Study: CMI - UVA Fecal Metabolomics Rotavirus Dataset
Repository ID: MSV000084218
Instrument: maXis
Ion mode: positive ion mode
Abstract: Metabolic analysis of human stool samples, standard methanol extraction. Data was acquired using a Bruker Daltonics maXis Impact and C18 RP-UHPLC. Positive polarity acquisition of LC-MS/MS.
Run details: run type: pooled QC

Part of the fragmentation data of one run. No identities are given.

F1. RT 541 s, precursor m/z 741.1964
ms2 <- data.frame(peak_mz = c(299.0627, 359.0308, 167.0578, 429.0906, 281.0540, 225.0441, 300.0609, 149.0477, 355.0719, 415.0367, 239.0978, 147.0663, 301.0596, 360.0328, 344.9802, 504.1060, 416.0440, 91.0584, 430.0900, 503.1103, 221.0858, 505.1158),
  i = c(100.0, 35.4, 33.2, 30.6, 30.4, 29.9, 27.0, 26.5, 25.9, 23.9, 21.0, 19.3, 17.1, 16.7, 14.5, 14.2, 13.9, 13.7, 13.5, 13.2, 12.7, 10.2))

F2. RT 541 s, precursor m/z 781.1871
ms2 <- data.frame(peak_mz = c(693.9962, 781.1912, 694.9911, 736.0416, 300.0650, 371.1067, 372.1017, 267.0038, 317.9386, 224.0669, 225.9274, 80.9470, 445.1224, 373.0885, 243.9450, 355.0767, 236.9608, 606.5900, 299.0697, 207.0437, 298.9176, 359.0366),
  i = c(100.0, 71.8, 17.8, 15.4, 14.2, 13.9, 12.8, 12.7, 11.7, 11.0, 10.4, 9.6, 9.1, 8.9, 8.6, 8.3, 8.0, 7.7, 7.4, 7.0, 6.8, 6.4))

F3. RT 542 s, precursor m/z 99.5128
ms2 <- data.frame(peak_mz = c(97.0102, 88.0045, 98.0067, 78.9997, 89.0041, 84.9905, 92.9464),
  i = c(100.0, 51.5, 42.2, 12.3, 12.1, 5.5, 5.4))

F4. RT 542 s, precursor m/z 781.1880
ms2 <- data.frame(peak_mz = c(693.9919, 781.1836, 356.0776, 449.9624, 736.0318, 355.0739, 223.9391, 317.9391, 267.9969, 267.0027, 430.0899, 285.0086, 541.9833, 167.0571, 295.9355, 244.9258, 198.9815, 357.0726, 360.0417, 373.0989, 97.0661, 208.0385),
  i = c(100.0, 52.7, 17.2, 15.8, 15.6, 14.9, 14.0, 12.1, 11.8, 11.0, 10.8, 10.5, 9.7, 9.3, 9.1, 8.8, 8.7, 8.6, 8.6, 8.6, 8.5, 8.5))

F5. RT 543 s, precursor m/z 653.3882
ms2 <- data.frame(peak_mz = c(653.3895, 119.0862, 257.1390, 407.2845, 271.1546, 310.1492, 632.1551, 200.1042, 208.9271, 267.2744, 79.0522, 80.9465, 210.1255, 225.0497, 246.0699, 492.5948, 355.9385, 561.5412, 632.4127, 282.2976, 123.0416, 163.1527),
  i = c(100.0, 9.3, 8.1, 8.1, 8.0, 7.2, 7.2, 7.0, 6.7, 6.7, 6.5, 6.2, 6.2, 6.2, 6.2, 6.2, 6.0, 5.9, 5.9, 5.7, 5.5, 5.5))

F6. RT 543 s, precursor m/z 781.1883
ms2 <- data.frame(peak_mz = c(693.9932, 781.1939, 736.0392, 299.0624, 694.9830, 226.9168, 227.9303, 561.9716, 225.9322, 236.9635, 285.0109, 301.0597, 162.9708, 243.9457, 164.9594, 300.0697, 337.9461, 737.0381, 285.0338, 607.5572, 445.1243, 373.1138),
  i = c(100.0, 31.4, 20.6, 14.4, 13.9, 13.3, 13.3, 13.0, 12.0, 10.6, 10.5, 10.3, 10.2, 10.0, 9.7, 9.7, 9.4, 8.8, 8.4, 8.3, 8.1, 8.0))

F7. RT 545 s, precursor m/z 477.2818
ms2 <- data.frame(peak_mz = c(477.2803, 251.0464, 364.1762, 176.0321, 252.0558, 177.1084, 85.0649, 419.2411, 109.0988, 183.1158, 413.8410, 221.0620, 221.8743, 438.2034, 279.1572, 323.1848, 419.2112, 140.9857, 168.9216, 317.1783, 99.0445, 431.2822),
  i = c(100.0, 25.4, 20.3, 17.9, 17.2, 15.1, 14.4, 14.1, 13.7, 13.1, 12.4, 11.3, 11.3, 11.3, 11.0, 11.0, 10.0, 9.6, 8.6, 8.2, 7.9, 7.9))

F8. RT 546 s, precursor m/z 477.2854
ms2 <- data.frame(peak_mz = c(477.2809, 363.1805, 475.2911, 105.0728, 381.1790, 313.2661, 211.1319, 322.8169, 324.9189, 224.1192, 144.0844, 185.0790, 193.0794, 131.0011, 456.0127, 291.2371, 374.2528, 80.9476, 251.0313, 429.1051, 249.1572, 235.0274),
  i = c(100.0, 12.9, 7.8, 6.2, 5.5, 5.4, 5.1, 5.1, 4.9, 4.8, 4.6, 4.6, 4.6, 4.5, 4.5, 4.4, 4.2, 4.1, 3.9, 3.9, 3.5, 3.3))

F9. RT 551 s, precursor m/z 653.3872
ms2 <- data.frame(peak_mz = c(653.3859, 95.0495, 419.1204, 194.8651, 137.0536, 81.0695, 153.0058, 281.0591, 419.2032, 650.4602, 167.0559, 226.0622, 397.3075, 227.0390, 229.1236, 109.0251, 213.1240, 250.1800, 651.4481, 233.1536, 83.0838, 512.7458),
  i = c(100.0, 11.0, 7.5, 7.0, 6.5, 6.2, 5.9, 5.8, 5.8, 5.7, 5.5, 5.5, 5.5, 5.4, 5.4, 5.2, 5.2, 5.2, 5.2, 5.1, 4.9, 4.9))

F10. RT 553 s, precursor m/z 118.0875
ms2 <- data.frame(peak_mz = c(118.0878, 76.9325, 94.9410, 101.0250),
  i = c(100.0, 30.4, 7.4, 7.4))

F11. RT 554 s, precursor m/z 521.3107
ms2 <- data.frame(peak_mz = c(521.3112, 299.0662, 223.0658, 225.0461, 301.0516, 300.0660, 207.0292, 266.9986, 344.9762, 121.0665, 415.0357, 283.7020, 190.9979, 282.0585, 416.0466, 265.0217, 181.8930, 281.3066, 226.1128, 239.0990, 102.8894, 177.1296),
  i = c(100.0, 22.4, 11.6, 9.7, 9.0, 6.1, 5.5, 5.2, 4.9, 4.5, 4.5, 4.4, 4.2, 4.1, 4.0, 3.9, 3.6, 3.6, 3.5, 3.5, 3.3, 3.3))

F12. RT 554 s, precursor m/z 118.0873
ms2 <- data.frame(peak_mz = c(118.0893, 76.9339, 97.0105, 112.9578, 75.0576, 94.9418),
  i = c(100.0, 41.1, 11.0, 11.0, 8.8, 5.0))

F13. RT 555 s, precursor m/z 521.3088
ms2 <- data.frame(peak_mz = c(521.3087, 299.0641, 223.0686, 225.0438, 359.0260, 282.0567, 91.0566, 519.3735, 190.9962, 224.0656, 311.1372, 192.8755, 214.8936, 109.0922, 503.1096, 179.1395, 170.0542, 184.9728, 408.1953, 123.1478, 406.1665, 459.3116),
  i = c(100.0, 16.9, 12.4, 6.0, 5.8, 4.9, 4.6, 4.5, 4.3, 4.1, 3.7, 3.6, 3.4, 3.3, 3.2, 2.9, 2.8, 2.8, 2.8, 2.6, 2.6, 2.6))

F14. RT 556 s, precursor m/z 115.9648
ms2 <- data.frame(peak_mz = c(115.9648, 114.0944, 98.0604, 93.9484, 92.9509),
  i = c(100.0, 12.9, 10.0, 9.2, 8.6))

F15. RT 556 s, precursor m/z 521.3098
ms2 <- data.frame(peak_mz = c(521.3104, 299.0602, 223.0648, 300.0710, 344.9752, 167.0553, 281.0576, 190.9988, 225.0616, 226.0465, 121.0994, 209.0107, 239.0940, 151.0470, 132.1022, 359.0444, 519.2830, 241.1535, 102.0685, 225.0458, 303.0669, 417.0466),
  i = c(100.0, 17.9, 14.0, 7.9, 6.9, 6.1, 5.8, 5.4, 5.0, 4.5, 4.2, 3.9, 3.9, 3.8, 3.6, 3.6, 3.6, 3.5, 3.5, 3.4, 3.3, 3.3))

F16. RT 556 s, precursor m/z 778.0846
ms2 <- data.frame(peak_mz = c(693.9928, 736.0386, 429.9579, 695.0015, 561.9670, 226.9152, 297.9373, 245.9353, 449.9733, 243.9409, 285.0228, 244.9199, 439.2032, 778.0763, 355.0734, 185.0189, 337.9624, 606.5667, 357.9572, 196.0292, 274.9808, 293.1720),
  i = c(100.0, 29.0, 12.8, 11.9, 11.5, 10.4, 9.5, 8.9, 7.0, 6.8, 6.3, 6.1, 5.9, 5.7, 5.3, 5.1, 4.8, 4.8, 4.6, 4.5, 4.5, 4.5))

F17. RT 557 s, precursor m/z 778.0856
ms2 <- data.frame(peak_mz = c(693.9940, 736.0367, 694.9907, 243.9448, 561.9797, 737.0327, 246.9247, 521.9581, 233.9862),
  i = c(100.0, 21.1, 14.1, 6.9, 6.7, 6.0, 5.3, 4.9, 4.8))

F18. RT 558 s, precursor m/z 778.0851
ms2 <- data.frame(peak_mz = c(693.9915, 736.0415, 694.9985, 225.9315, 561.9662, 246.9218, 243.9422, 164.9603, 449.9449, 541.9564, 778.0765, 605.5565),
  i = c(100.0, 16.3, 11.5, 10.6, 9.9, 6.9, 6.9, 6.1, 5.9, 5.4, 4.9, 4.1))

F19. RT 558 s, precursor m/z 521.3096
ms2 <- data.frame(peak_mz = c(521.3116, 299.0615, 223.0679, 409.1893, 185.0438, 225.0475, 183.0633, 300.0620, 359.0334, 283.0510, 248.8486, 271.1150, 170.9992, 281.0565, 461.3362, 97.0135, 149.0415, 279.1934, 355.1395, 230.9033, 139.0788, 291.0929),
  i = c(100.0, 18.2, 11.0, 5.1, 4.6, 4.6, 4.2, 3.8, 3.7, 3.5, 3.4, 3.4, 3.3, 3.3, 3.2, 3.2, 3.2, 3.0, 3.0, 2.9, 2.7, 2.7))

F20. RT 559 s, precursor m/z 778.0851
ms2 <- data.frame(peak_mz = c(693.9915, 736.0399, 694.9944, 449.9608, 737.0367, 317.9380, 561.9617, 243.9375, 153.0035, 205.9235, 223.9379, 371.1040, 228.9236, 695.9977, 246.9249),
  i = c(100.0, 17.1, 10.4, 10.2, 8.7, 8.5, 8.3, 8.0, 7.7, 5.2, 4.5, 4.5, 4.4, 4.3, 4.1))

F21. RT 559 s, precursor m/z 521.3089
ms2 <- data.frame(peak_mz = c(521.3085, 225.0432, 299.0536, 167.0575, 281.0572, 149.0424, 409.1759, 300.0690, 91.0580, 475.3124, 355.1839, 153.0398, 155.0315, 418.0369, 223.0628, 283.0322, 397.2406, 147.0667, 341.1109, 364.0220, 151.0418, 490.2542),
  i = c(100.0, 22.8, 18.4, 16.7, 13.4, 8.8, 7.0, 6.4, 6.2, 6.0, 5.8, 5.0, 5.0, 5.0, 4.9, 4.8, 4.8, 4.7, 4.4, 4.4, 4.3, 4.3))

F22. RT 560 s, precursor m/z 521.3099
ms2 <- data.frame(peak_mz = c(521.3098, 223.0661, 225.0439, 299.0689, 300.0629, 149.0439, 167.0553, 207.0331, 123.0419, 190.9113, 297.0973, 344.9829, 221.0163, 255.1160, 183.0456, 214.0145, 359.0281, 200.0354, 132.1041, 188.9129, 179.0040, 192.9942),
  i = c(100.0, 22.8, 21.1, 20.8, 14.3, 7.5, 5.0, 4.7, 4.7, 4.5, 4.5, 4.3, 4.2, 4.1, 4.0, 4.0, 4.0, 3.9, 3.7, 3.7, 3.6, 3.6))

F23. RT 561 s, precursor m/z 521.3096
ms2 <- data.frame(peak_mz = c(521.3083, 223.0653, 299.0627, 225.0453, 300.0657, 281.0483, 227.0232, 301.0597, 167.0588, 266.9935, 224.0630, 372.1142, 276.8487, 121.0593, 209.0124, 210.0164, 287.1108, 341.0217, 477.7115, 415.0359, 161.0969, 255.0939),
  i = c(100.0, 23.3, 16.3, 13.8, 12.7, 10.4, 9.4, 7.7, 6.9, 6.6, 5.3, 5.2, 5.0, 4.9, 4.6, 4.5, 4.5, 4.5, 4.5, 4.4, 4.3, 4.3))

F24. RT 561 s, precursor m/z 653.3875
ms2 <- data.frame(peak_mz = c(653.3907, 155.0153, 81.0701, 435.3901, 404.8409, 163.0754, 184.0828, 355.0763, 85.0638, 143.0056, 214.1574, 350.2654, 205.1570, 118.9996, 250.0200, 295.1584, 283.1139, 423.0168, 607.3582, 83.0847, 151.0712, 416.0354),
  i = c(100.0, 11.5, 10.5, 10.5, 9.7, 9.5, 9.5, 9.5, 8.7, 8.6, 8.1, 8.1, 7.4, 7.2, 7.2, 7.2, 7.0, 7.0, 7.0, 6.6, 6.6, 6.6))

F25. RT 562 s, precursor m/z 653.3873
ms2 <- data.frame(peak_mz = c(653.3884, 315.1382, 227.0868, 651.3281, 123.0823, 190.0070, 363.0289, 561.5456, 271.1177, 181.0210, 100.0872, 185.0426, 295.1220, 460.9383, 650.4359, 651.3931, 140.0677, 346.1971, 537.4576, 119.0008, 539.3074, 185.1552),
  i = c(100.0, 7.0, 6.4, 4.9, 4.2, 4.1, 3.8, 3.8, 3.5, 3.4, 3.3, 3.3, 3.3, 3.3, 3.3, 3.3, 3.2, 3.2, 3.2, 3.1, 3.0, 2.9))

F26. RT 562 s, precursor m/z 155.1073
ms2 <- data.frame(peak_mz = c(155.1081, 85.0285, 109.1032, 137.0948, 86.0947, 114.9056, 97.0646, 94.8995, 92.0495, 125.0578),
  i = c(100.0, 25.7, 24.5, 17.2, 14.9, 14.9, 14.6, 14.2, 13.0, 12.6))

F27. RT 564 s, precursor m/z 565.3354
ms2 <- data.frame(peak_mz = c(565.3361, 310.3124, 282.2810, 299.3095, 327.3405, 281.2996, 309.3235, 283.2892, 311.3097, 97.0625, 506.1837, 141.0847, 209.0148, 306.8766, 563.3491, 109.1057, 153.0526, 170.0559, 328.3422, 394.1292, 225.2151, 193.0893),
  i = c(100.0, 17.5, 11.1, 10.2, 6.1, 5.6, 5.2, 5.0, 4.9, 4.5, 3.5, 3.1, 3.1, 2.9, 2.8, 2.8, 2.8, 2.7, 2.7, 2.7, 2.6, 2.5))

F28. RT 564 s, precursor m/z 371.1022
ms2 <- data.frame(peak_mz = c(285.0123, 355.0719, 91.0564, 356.0761, 222.9321, 181.0846, 300.0619, 167.0621, 369.2671, 267.0050, 303.0217, 214.1866, 144.0665, 234.9764, 287.0855, 305.1236, 233.1822, 280.1296, 193.1167, 283.1112, 286.0137, 133.9760),
  i = c(100.0, 82.3, 62.0, 44.7, 35.4, 27.9, 26.2, 24.9, 21.1, 18.6, 18.6, 17.7, 17.3, 17.3, 16.9, 16.0, 15.6, 15.6, 15.2, 14.8, 13.9, 13.5))

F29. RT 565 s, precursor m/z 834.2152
ms2 <- data.frame(peak_mz = c(355.0696, 371.1031, 299.0641, 285.0107, 281.0530, 429.0961, 225.0450, 267.0085, 372.1046, 191.0026, 226.0452, 209.0090, 445.1187, 359.0345, 265.0215, 297.0858, 830.4960, 298.0799, 223.0646, 807.9976, 356.0712, 446.0994),
  i = c(100.0, 88.5, 87.3, 83.1, 66.3, 58.8, 53.5, 53.1, 52.7, 45.7, 44.4, 43.2, 39.9, 39.5, 39.1, 38.3, 32.9, 29.6, 29.2, 29.2, 25.9, 25.1))

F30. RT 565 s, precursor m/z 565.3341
ms2 <- data.frame(peak_mz = c(565.3363, 310.3120, 282.2816, 311.3130, 327.3377, 309.3230, 283.2850, 283.8430, 557.9655, 227.0907, 100.0305, 115.1157, 183.0617, 299.3147, 111.0437, 159.9913, 233.0365, 293.1353, 376.9514, 397.1876, 453.2062, 556.8879),
  i = c(100.0, 18.7, 17.5, 8.9, 7.9, 6.8, 4.8, 4.7, 3.8, 3.6, 3.4, 3.4, 3.4, 3.4, 3.3, 3.3, 3.3, 3.3, 3.3, 3.2, 3.2, 3.2))
